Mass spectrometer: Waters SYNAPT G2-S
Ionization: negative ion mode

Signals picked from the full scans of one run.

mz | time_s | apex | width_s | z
364.860 | 709 | 5.9e2 | 92 | -
254.902 | 709 | 5.8e2 | 104 | -
486.855 | 709 | 4.4e2 | 40 | -
668.743 | 709 | 4.1e2 | 72 | -
726.705 | 709 | 3.6e2 | 147 | -
434.849 | 709 | 3.0e2 | 59 | -
606.857 | 709 | 2.5e2 | 36 | -
576.757 | 709 | 2.0e2 | 48 | -
341.190 | 712 | 5.3e2 | 44 | -
836.670 | 712 | 4.0e2 | 40 | -
768.679 | 712 | 3.0e2 | 31 | -
356.156 | 712 | 2.8e2 | 15 | -
770.689 | 712 | 2.1e2 | 76 | -
660.716 | 712 | 1.3e2 | 23 | -
417.887 | 712 | 1.3e2 | 31 | -
238.812 | 716 | 3.0e2 | 97 | -
144.044 | 716 | 2.4e2 | 92 | -
816.741 | 716 | 1.6e2 | 16 | -
418.873 | 720 | 4.0e2 | 101 | -
489.266 | 720 | 3.5e2 | 35 | -
385.928 | 720 | 3.2e2 | 31 | -
810.661 | 720 | 2.3e2 | 97 | -
832.770 | 720 | 2.2e2 | 33 | -
340.859 | 720 | 2.1e2 | 61 | -
233.152 | 720 | 2.0e2 | 31 | -
780.760 | 720 | 1.6e2 | 23 | -
738.734 | 724 | 5.0e2 | 72 | -
364.851 | 724 | 2.5e2 | 44 | -
612.793 | 724 | 2.5e2 | 44 | -
832.734 | 728 | 3.6e2 | 56 | -
187.096 | 728 | 3.3e2 | 89 | -
766.745 | 728 | 1.7e2 | 44 | -
321.205 | 732 | 3.8e2 | 53 | -
296.886 | 732 | 3.0e2 | 64 | -
318.948 | 732 | 2.1e2 | 48 | -
165.041 | 732 | 1.9e2 | 40 | -
137.892 | 732 | 1.6e2 | 49 | -
840.666 | 732 | 1.5e2 | 31 | -
790.745 | 737 | 6.5e2 | 81 | -
128.959 | 737 | 4.3e2 | 109 | -
